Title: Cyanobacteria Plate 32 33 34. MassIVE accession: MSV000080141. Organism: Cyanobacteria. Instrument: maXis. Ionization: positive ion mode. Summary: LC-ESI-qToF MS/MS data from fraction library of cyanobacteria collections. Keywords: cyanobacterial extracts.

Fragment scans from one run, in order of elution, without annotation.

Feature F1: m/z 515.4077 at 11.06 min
strong (>30%): 193.1201 237.1096 515.4080
medium (5-30%): 194.1228 238.1146
weak (<5%): 513.3465

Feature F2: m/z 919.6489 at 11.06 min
strong (>30%): 919.6485
medium (5-30%): 265.1415 281.1373 291.1947 337.1641 365.2298 389.2299 405.2244 469.3286 470.3330 915.6917
weak (<5%): 109.1017 195.0604 240.0621 305.1354 309.2036 365.1565 396.2052 437.2436 461.2496 462.2584 463.2656 463.3419 489.3126 491.2758 505.2781 519.3199 547.3580 549.3418 561.3401 573.3398 589.3306 615.4228 659.4555 673.4290 917.5807

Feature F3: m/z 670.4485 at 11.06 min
strong (>30%): 670.4505
medium (5-30%): 358.3090
weak (<5%): 152.0496 246.1367 326.1947 330.2769 331.2774 358.2166 359.3150 360.3174 376.2632 400.3178 442.3283 472.3224 502.3309 554.4142 570.3940 588.4101 589.4108 652.4379 653.4542 654.4442 667.4752 668.4337

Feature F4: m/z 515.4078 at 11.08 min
strong (>30%): 193.1198 237.1098 515.4075
medium (5-30%): 194.1238 238.1133

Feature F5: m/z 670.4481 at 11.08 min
strong (>30%): 670.4487
medium (5-30%): 358.3072 588.4054
weak (<5%): 219.0993 233.1150 304.2628 330.2775 331.2863 344.2968 357.3020 359.3096 377.2601 377.3164 390.2800 400.3172 401.3238 428.3137 429.3073 442.3327 443.3315 472.3231 474.2997 502.3343 528.3461 536.4016 543.3590 554.4148 555.4209 570.3975 588.4767 589.4084 638.4224 652.4344 653.4345 667.4121 668.4339

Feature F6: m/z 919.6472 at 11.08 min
strong (>30%): 919.6482
medium (5-30%): 291.1933 305.1379 377.1538 389.2297 405.2252 461.2486 469.3269 477.2491 715.4368
weak (<5%): 181.0452 281.1353 295.1136 309.2037 321.1352 323.1460 337.1583 353.1595 393.2226 407.2398 421.2198 433.2170 449.2488 470.3318 503.2925 513.3200 531.3287 545.3444 573.3353 589.3263 659.4450 660.4521 673.4258 674.4354 817.5402 915.6937

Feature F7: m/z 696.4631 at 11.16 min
strong (>30%): 696.4645
medium (5-30%): 119.0890 172.0936 194.0738 254.1047 384.3242 693.4905

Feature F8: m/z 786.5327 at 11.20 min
strong (>30%): 124.0871
medium (5-30%): 123.0919 125.0846 495.2643 663.4500
weak (<5%): 551.3329 664.4490

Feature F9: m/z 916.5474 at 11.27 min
strong (>30%): 172.0963 254.0994
medium (5-30%): 159.0878 173.0981 194.0765 255.1021 291.1970 309.2022 531.3258 573.3412 589.3292 590.3643 613.3369 615.3971 685.4376 686.4481 687.4247 703.4443 715.4324 716.4498 913.6174 914.6867 916.5486

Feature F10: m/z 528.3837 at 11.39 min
strong (>30%): 191.1042 253.1051 528.3829
medium (5-30%): 209.1142 472.3272 473.3241 474.3169 526.3671

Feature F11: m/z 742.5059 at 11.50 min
strong (>30%): 463.3421 464.2080 495.3680 517.3517 742.5049
medium (5-30%): 119.0866 161.1327 162.1376 179.1419 202.1205 203.1247 251.1619 253.1804 266.0831 267.1986 283.1702 286.1452 299.2234 301.1766 316.1880 339.2227 400.2442 431.3161 432.3253 446.1957 464.3453 465.2103 496.3700 518.3557 723.5466 740.5677 740.7036
weak (<5%): 105.0714 463.4081 465.3499 740.4926

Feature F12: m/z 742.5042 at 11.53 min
strong (>30%): 251.1614 463.3404 495.3679 517.3490 742.5049
medium (5-30%): 161.1321 179.1425 202.1186 253.1802 267.1955 287.1619 301.1766 431.3165 432.3209 464.2072 464.3449 496.3697 518.3524 740.5643
weak (<5%): 95.0856 115.1117 119.0847 121.0997 123.0809 137.1308 162.1375 188.1025 203.1222 252.1660 283.1633 286.1410 291.1932 299.2209 302.1790 497.3756

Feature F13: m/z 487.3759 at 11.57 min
strong (>30%): 487.3749
medium (5-30%): 172.0952 254.0999
weak (<5%): 484.3559

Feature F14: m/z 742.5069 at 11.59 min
strong (>30%): 517.3518 742.5070
medium (5-30%): 161.1318 179.1429 202.1203 244.1292 251.1620 258.1513 269.1502 286.1430 287.1631 301.1771 399.2306 431.3189 463.3390 464.2061 495.3662 496.3700 518.3533 740.7078
weak (<5%): 203.1255 219.0997 256.1270 267.1965 283.1653 288.1632 299.2217 302.1837 384.2098 398.2270 400.2510 446.1933 464.3477 475.2643 531.3346 740.5641

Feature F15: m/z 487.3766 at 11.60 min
strong (>30%): 487.3764
medium (5-30%): 172.0974 254.1034
weak (<5%): 485.3499

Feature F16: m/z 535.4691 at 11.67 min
strong (>30%): 535.4680
medium (5-30%): 492.3806 533.4288

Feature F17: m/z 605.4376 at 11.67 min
strong (>30%): 605.4357
medium (5-30%): 95.0847 251.1662 355.2746 603.4507
weak (<5%): 279.1924 327.2622 461.3213 462.3332

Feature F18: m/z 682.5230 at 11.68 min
strong (>30%): 153.1266 405.3008 437.3246 495.2644 663.4527 664.4552
medium (5-30%): 107.0837 179.1440 227.1645 241.1771 310.3281 383.1405 406.3024 438.3294 439.2017 439.3283 496.2695 497.2643 551.3286 552.3325 601.4432 607.3964 608.3930 633.4729 640.5131 663.5490 665.4555 679.4998 680.9019 682.5209
weak (<5%): 252.1262

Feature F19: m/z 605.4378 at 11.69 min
strong (>30%): 605.4382
medium (5-30%): 251.1608 279.1936 355.2867
weak (<5%): 93.0684 127.1124 161.1280 327.2530 329.2546 357.2932 407.3116 439.3383 461.3258 462.3286 603.3419 603.4486

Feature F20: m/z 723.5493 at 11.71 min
strong (>30%): 685.4332
medium (5-30%): 686.4359 687.4358 721.5010
weak (<5%): 663.4563

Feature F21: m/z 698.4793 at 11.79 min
strong (>30%): 698.4783
medium (5-30%): 386.3392 500.3543 617.4474 680.4727 681.4832 695.5638 696.4619
weak (<5%): 200.2381 470.3536 565.4158 616.4301

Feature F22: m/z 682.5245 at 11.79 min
strong (>30%): 439.2000 495.2636 663.4545 664.4591
medium (5-30%): 95.0872 145.0658 166.0755 179.1413 202.1168 227.1446 286.1429 327.0789 363.1729 383.1371 385.1485 405.3045 437.3245 438.3273 439.3399 440.2060 495.3376 496.2664 497.2742 551.3282 552.3299 607.3870 608.3948 667.4571 678.6920 680.4233

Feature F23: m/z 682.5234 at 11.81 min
strong (>30%): 437.3223 495.2659 496.2680 551.3274 663.4570 664.4577
medium (5-30%): 153.1241 405.3044 438.3300 439.2036 440.2047 441.2162 498.2648 517.3614 552.3326 607.3952 608.4108 662.4801 665.4619 679.4565 679.5137 680.3934

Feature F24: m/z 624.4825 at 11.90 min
strong (>30%): 379.2826
medium (5-30%): 135.1310 153.1275 154.1304 161.1323 380.2846 381.2934 405.2983 406.3025 437.3234 438.3287 439.2010 495.2646 607.3895 622.0301
weak (<5%): 227.1642 379.3741 383.1413 459.3118 496.2690 624.4841

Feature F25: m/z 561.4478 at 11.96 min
strong (>30%): 561.4482
medium (5-30%): 149.0565 233.1499 264.1697 281.1696 558.5361 559.3776
weak (<5%): 293.1685 543.4352 544.4355 559.4364

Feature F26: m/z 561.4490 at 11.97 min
strong (>30%): 561.4505
medium (5-30%): 149.0579 233.1491 234.1564 264.1702
weak (<5%): 177.0903 179.0673 235.1529 249.1487 252.1657 263.1652 293.1682 361.2352 543.4435 559.3874 559.5112

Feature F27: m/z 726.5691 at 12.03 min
strong (>30%): 685.4342 686.4384
medium (5-30%): 687.4432
weak (<5%): 301.1721 494.5780 686.5702 724.4933

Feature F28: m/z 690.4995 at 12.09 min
strong (>30%): 251.1621 461.3208 687.4688 690.4999
medium (5-30%): 153.1245 161.1297 179.1440 243.1947 252.1625 437.3318 439.3369 440.3583 459.3046 462.3272 517.3520 519.3554 686.4341 687.4567 688.4767 688.6724
weak (<5%): 123.0793

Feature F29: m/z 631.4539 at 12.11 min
strong (>30%): 631.4537
medium (5-30%): 153.1263 154.1302 155.1403 251.1600 381.2990 382.3075 437.3199 629.4420
weak (<5%): 95.0847 115.1113 133.1060 161.1311 175.0714 179.1412 340.1711 374.2065 379.2890 383.3060 403.2885 459.3119 461.3228 628.4810 629.3753

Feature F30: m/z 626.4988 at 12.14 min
strong (>30%): 381.3001
medium (5-30%): 153.1276 229.1811 382.3043 405.3002 406.3059 437.3202
weak (<5%): 154.1310 155.1454 185.1498 379.2827 383.3025 407.3180 624.3802

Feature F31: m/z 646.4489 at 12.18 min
strong (>30%): 178.0675 646.4496
medium (5-30%): 135.0287 140.0523 152.0521 161.0409 161.0954 163.0410 179.0718 192.0834 194.0986 272.1089 340.1721 358.1806 372.2002 390.2098
weak (<5%): 99.0231 107.0464 145.0863 153.0628 162.0420 162.0922 164.0525 175.0710 180.0752 183.1180 195.1005 216.0887 225.1276 250.1263 286.1281 359.1871 407.2850 628.4341 629.4472 644.4233

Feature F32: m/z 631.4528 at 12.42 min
strong (>30%): 383.3156 631.4526
medium (5-30%): 137.0992 155.1420 161.1358 207.0986 251.1620 384.3158 385.3204 407.3182 439.3357 459.3201 461.3276 629.4529
